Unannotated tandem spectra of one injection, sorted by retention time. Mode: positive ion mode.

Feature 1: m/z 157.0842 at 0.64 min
142.985;100,
133.979;56,
124.973;15,
106.991;14,
97.007;12,
115.969;12,
152.954;9,
125.004;9,
115.008;8,
106.963;7,
103.996;6,
134.983;6,
143.981;6,
97.959;5,
151.988;5

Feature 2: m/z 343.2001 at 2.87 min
202.107;100,
145.050;59,
123.118;22,
203.111;17,
243.148;11,
162.081;11,
331.219;8,
102.091;7,
99.044;7,
84.080;5,
228.123;5,
101.026;5,
143.095;5,
160.058;5

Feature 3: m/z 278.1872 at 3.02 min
234.952;100,
252.962;37,
216.943;20,
198.931;11,
235.951;10,
236.949;8,
123.117;5,
253.962;5,
145.052;4,
230.931;3,
99.045;3,
254.965;2,
258.172;2,
202.101;2,
231.933;2,
202.949;2,
180.922;2,
84.961;2,
266.950;2,
134.944;2

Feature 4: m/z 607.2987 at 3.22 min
237.124;100,
235.118;29,
110.071;28,
265.119;27,
147.114;17,
136.075;16,
207.124;16,
238.127;15,
166.061;13,
382.186;12,
120.079;12,
129.103;10,
101.070;9,
121.083;8,
285.136;8,
589.335;7,
193.099;7,
225.099;7,
363.698;7,
497.216;6,
192.103;6,
86.096;6,
568.246;5,
412.187;5,
257.140;5,
282.120;5,
425.193;5,
587.798;5,
236.119;5,
74.062;5,
464.238;5,
266.117;5,
401.159;5,
84.080;5,
159.091;4,
470.230;4

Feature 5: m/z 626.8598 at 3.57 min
624.035;100,
623.031;39,
120.081;12,
542.005;11,
233.167;10,
625.036;10,
261.159;8,
541.006;7,
110.072;6,
479.998;6,
624.860;6,
129.103;6,
622.031;5,
477.999;4,
560.018;4,
86.097;3,
393.976;3,
478.985;3,
195.090;3,
540.022;3,
559.022;3,
215.140;3,
289.947;2,
450.233;2,
476.990;2

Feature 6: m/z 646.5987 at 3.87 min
333.064;100,
334.066;25,
335.059;12,
644.012;9,
86.098;8,
110.071;7,
155.083;7,
131.082;5,
195.088;5,
132.101;5,
432.739;4,
226.119;4,
489.280;4,
136.077;3,
167.094;3,
120.080;3,
159.080;3,
157.133;3,
607.371;3,
129.104;3,
337.107;3,
203.140;3,
252.112;3,
70.067;3,
183.117;2,
645.010;2,
290.172;2,
237.132;2,
609.266;2,
155.120;2,
581.814;2

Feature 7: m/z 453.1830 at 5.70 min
453.184;100,
319.085;16,
119.086;8,
197.029;5,
227.044;5,
386.119;5,
240.046;5,
328.094;5

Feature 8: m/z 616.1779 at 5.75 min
616.177;100,
557.164;26,
558.166;10,
614.183;8,
555.172;2,
559.169;2,
540.007;1,
556.178;1,
477.988;1,
543.155;1,
557.044;1

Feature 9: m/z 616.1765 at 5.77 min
616.178;100,
557.165;32,
558.166;13,
614.183;7,
555.167;3,
559.168;2,
540.005;1,
498.149;1,
556.175;1

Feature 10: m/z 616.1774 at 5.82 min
616.177;100,
557.163;34,
558.166;12,
614.180;7,
559.170;3,
555.167;3,
498.150;1,
556.174;1

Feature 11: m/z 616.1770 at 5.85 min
616.177;100,
557.164;33,
558.166;13,
614.181;7,
555.169;3,
559.168;2,
498.148;1,
540.005;1,
543.148;1,
556.172;1

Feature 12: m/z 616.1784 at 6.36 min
616.177;100,
557.159;27,
540.007;14,
614.176;9,
558.164;9,
477.989;9,
475.993;6,
558.010;4,
572.156;4,
393.975;4,
331.954;4,
413.973;4

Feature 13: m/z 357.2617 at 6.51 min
357.261;100,
296.295;11,
308.910;4,
299.905;4

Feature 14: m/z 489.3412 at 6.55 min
489.341;100,
419.177;11,
437.189;11,
446.865;5,
420.184;3,
428.853;3,
401.163;3,
339.201;2,
269.247;2

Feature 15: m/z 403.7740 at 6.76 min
283.264;100,
359.192;26,
284.268;15,
341.180;15,
343.196;15,
360.196;13,
331.216;11,
337.199;9,
313.207;8,
163.014;7,
342.181;7,
125.000;5,
361.208;5,
377.198;5,
385.281;4,
339.223;3,
198.966;3,
283.214;3

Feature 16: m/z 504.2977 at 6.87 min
283.264;100,
284.267;22,
504.298;20,
102.092;10,
380.321;8,
206.073;5,
341.307;5,
184.075;5,
299.903;4,
359.870;4,
478.328;4,
104.109;3

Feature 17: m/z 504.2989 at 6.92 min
283.263;100,
504.296;28,
284.268;18,
102.092;9,
451.214;7,
184.073;6,
380.312;5,
329.885;5,
433.195;5,
146.122;4,
478.322;3,
285.273;3

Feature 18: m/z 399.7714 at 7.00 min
339.221;100,
357.233;52,
331.217;32,
163.015;24,
321.214;21,
337.205;19,
125.000;14,
313.208;14,
86.097;13,
184.074;13,
340.224;12,
332.220;11,
358.235;9,
181.026;7,
283.262;7,
322.212;6,
319.191;5,
349.224;5,
295.201;4,
85.028;4,
338.209;4,
357.196;4,
98.985;3,
343.191;3

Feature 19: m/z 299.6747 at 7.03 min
184.073;100,
104.108;57,
154.942;35,
131.002;31,
125.001;29,
136.932;26,
228.978;25,
248.943;19,
118.922;18,
190.964;18,
149.012;18,
172.952;17,
112.991;16,
198.969;14,
210.969;13,
180.960;11,
230.932;10,
150.040;10,
232.928;10,
246.988;10,
216.980;9,
139.032;9,
258.044;9,
266.951;8

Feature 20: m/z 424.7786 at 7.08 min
343.195;100,
361.206;65,
85.029;40,
344.199;34,
163.016;30,
371.230;26,
324.326;25,
331.215;23,
124.999;21,
184.076;17,
181.027;16,
86.095;16,
362.210;14,
345.204;13,
389.237;11,
363.219;9,
365.240;9,
341.236;7,
359.247;7,
216.980;7,
180.955;6,
220.937;6,
337.195;5,
172.953;5,
264.264;5,
321.208;4,
385.280;4,
339.225;4,
360.256;4,
93.070;4,
135.119;4,
313.205;4,
376.267;4,
198.969;4,
299.902;4,
154.945;4

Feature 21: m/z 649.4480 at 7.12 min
649.448;100,
184.074;40,
647.703;5,
647.186;4,
104.107;3,
478.339;3

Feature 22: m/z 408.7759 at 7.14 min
331.217;100,
313.205;51,
163.016;20,
332.220;18,
295.194;15,
86.097;14,
349.226;13,
184.075;12,
337.204;11,
314.207;10,
198.968;9,
125.002;9,
339.228;8,
162.948;7,
345.211;6,
363.220;6,
341.239;6,
166.065;5,
180.957;5,
258.043;4,
319.200;4,
264.276;4,
361.209;4,
283.267;4,
95.088;4,
181.024;4,
109.103;4

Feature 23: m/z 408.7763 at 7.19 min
331.215;100,
313.207;48,
184.074;18,
163.016;17,
295.196;15,
86.097;13,
332.222;11,
125.001;10,
216.979;9,
337.205;8,
357.232;7,
345.213;7,
314.207;6,
349.227;6,
180.957;5,
198.967;4,
339.228;4,
258.040;4,
361.213;4,
181.027;4,
363.216;3,
370.890;3,
341.238;3,
335.213;3

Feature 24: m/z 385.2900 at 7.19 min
385.292;100,
331.217;77,
313.206;38,
332.217;13,
295.194;12,
349.227;10,
180.960;9,
283.264;9,
314.205;9,
125.000;9,
163.017;9,
184.074;8,
86.098;7,
264.270;6,
332.891;5,
369.214;5

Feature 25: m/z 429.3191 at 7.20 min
429.317;100,
331.216;30,
313.203;10,
184.075;9,
86.097;8,
216.979;8,
332.221;8,
163.017;7,
339.223;7,
387.215;7,
250.940;6,
347.197;6,
368.873;5,
385.790;5,
394.788;5

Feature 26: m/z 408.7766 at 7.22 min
331.215;100,
313.206;33,
163.016;25,
332.220;15,
125.000;12,
295.197;11,
86.095;10,
337.209;10,
349.227;8,
184.073;8,
363.224;7,
258.043;6,
314.208;5,
339.223;5,
198.967;5,
345.214;4,
181.027;4,
368.873;4,
385.780;4,
180.958;3,
343.199;3,
340.223;3,
350.234;3,
264.269;3,
333.215;3,
338.205;3

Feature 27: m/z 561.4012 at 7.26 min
561.398;100,
478.328;10,
184.074;5,
479.330;4

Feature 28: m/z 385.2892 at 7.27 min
385.294;100,
331.219;69,
313.207;35,
332.219;17,
163.016;15,
124.999;11,
86.097;8,
349.225;8,
198.969;7,
314.211;7,
184.073;7,
216.980;6,
295.192;6,
181.027;6,
180.955;5,
283.264;5,
258.038;5,
332.896;4,
383.319;4,
376.276;4,
311.192;4

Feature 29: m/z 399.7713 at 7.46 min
339.221;100,
357.231;47,
331.216;41,
398.246;40,
340.225;24,
163.016;21,
313.206;16,
184.075;13,
86.098;12,
321.209;12,
358.236;11,
332.218;10,
125.000;9,
337.203;9,
181.026;7,
216.978;6,
295.194;5,
104.107;4,
314.211;4,
162.947;4,
355.218;4,
349.229;4,
98.985;4,
343.208;3,
180.960;3,
319.193;3,
222.081;3,
322.213;3,
198.971;3,
338.210;3,
359.232;3,
341.226;3,
166.065;2,
109.101;2,
136.931;2

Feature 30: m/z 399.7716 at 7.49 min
339.222;100,
357.233;42,
331.216;37,
398.246;33,
163.016;21,
321.211;19,
125.000;17,
340.226;16,
86.097;16,
313.206;15,
337.206;14,
184.074;12,
358.236;9,
198.969;8,
332.222;7,
295.194;5,
314.211;4,
322.214;4,
181.029;3,
180.958;3,
349.227;3,
216.980;3,
104.106;3,
166.064;3,
258.044;3,
162.948;3,
361.215;2,
112.991;2,
164.021;2

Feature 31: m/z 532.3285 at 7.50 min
311.295;100,
532.330;33,
312.300;27,
102.090;9,
408.345;7,
478.333;5,
184.072;3,
313.303;3,
331.209;2,
339.228;2

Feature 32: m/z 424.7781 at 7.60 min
343.195;100,
361.206;35,
163.016;28,
371.226;20,
331.217;20,
344.198;19,
86.097;15,
362.210;13,
125.000;13,
184.076;12,
339.224;11,
313.210;11,
341.236;8,
359.248;8,
345.210;7,
216.979;7,
181.026;7,
389.237;6,
85.028;6,
198.969;5,
363.218;5,
385.278;4,
321.209;4,
98.984;4,
180.960;4,
172.950;3,
258.043;3,
136.930;3,
71.073;3,
240.919;3,
394.292;3,
357.232;3,
332.221;3,
376.780;3,
295.196;3,
154.945;3

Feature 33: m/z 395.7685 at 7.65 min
339.221;100,
357.232;67,
331.214;54,
163.015;42,
303.187;29,
86.096;27,
321.211;27,
337.205;26,
184.074;26,
313.203;23,
124.999;22,
349.225;16,
340.225;15,
295.192;14,
71.075;10,
136.931;10,
304.186;8,
258.044;8,
285.172;8,
338.204;8

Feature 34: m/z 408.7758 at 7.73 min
331.215;100,
313.205;41,
163.015;15,
332.217;14,
125.000;13,
184.074;11,
86.097;11,
295.195;11,
349.228;10,
339.221;8,
181.027;6,
198.970;6,
337.210;5,
314.210;5,
363.222;5,
345.199;4,
216.976;4,
180.959;4,
333.224;3,
355.190;3,
258.041;3,
385.787;3,
335.167;3,
104.107;2,
296.196;2,
329.203;2

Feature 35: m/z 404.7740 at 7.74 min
331.216;100,
313.206;53,
184.072;21,
86.096;19,
163.016;17,
332.218;13,
343.207;11,
361.209;11,
314.211;8,
337.207;8,
124.999;8,
180.960;7,
162.947;7,
295.191;6,
349.218;6,
264.263;5,
181.024;5,
198.966;4,
104.106;4,
339.225;4,
240.028;4,
355.217;4

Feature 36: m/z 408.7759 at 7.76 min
331.216;100,
313.208;39,
163.016;22,
125.000;16,
86.096;15,
332.218;15,
295.193;11,
184.073;9,
349.224;8,
314.208;8,
337.205;7,
198.966;6,
339.218;6,
216.981;5,
357.233;4,
333.225;4,
355.210;3,
239.235;3,
331.149;3,
180.958;3,
181.025;3,
340.225;3,
343.192;3,
136.934;2,
264.277;2,
335.197;2,
95.085;2,
341.251;2,
319.189;2,
345.214;2,
143.012;2,
162.943;2,
359.249;2

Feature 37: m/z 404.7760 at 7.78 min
331.216;100,
313.205;51,
332.219;21,
184.073;21,
163.016;15,
124.999;15,
86.097;11,
349.224;10,
295.191;10,
314.209;8,
216.979;8,
361.206;7,
343.196;7,
198.969;6,
338.211;6,
180.958;6,
181.027;6,
136.932;5,
172.953;4,
376.275;4,
98.988;4

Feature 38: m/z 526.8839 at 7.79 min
478.331;100,
339.221;92,
357.232;38,
331.216;30,
504.349;24,
479.334;22,
340.224;22,
313.205;17,
184.071;15,
358.236;14,
505.348;11,
337.205;10,
321.211;9,
86.097;9,
419.257;8,
163.018;8,
332.221;6,
295.199;5,
480.324;4,
341.221;4,
524.346;4,
478.257;3

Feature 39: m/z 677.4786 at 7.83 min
184.074;100,
677.482;74,
185.078;5,
125.002;3,
186.081;3

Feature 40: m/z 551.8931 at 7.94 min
478.330;100,
339.221;62,
331.216;29,
357.232;27,
479.334;21,
504.343;21,
313.208;19,
340.227;14,
343.198;11,
163.016;10,
86.095;9,
321.211;9,
358.230;8,
506.363;8,
419.255;7,
332.224;7,
295.191;7,
505.341;7,
337.204;5,
331.173;5,
480.334;5

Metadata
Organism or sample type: Mus musculus
MS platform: impact
Preparation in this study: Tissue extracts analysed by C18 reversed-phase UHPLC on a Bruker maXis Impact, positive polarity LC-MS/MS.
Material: cervix
Method: C18 RP-UHPLC positive maXis Impact
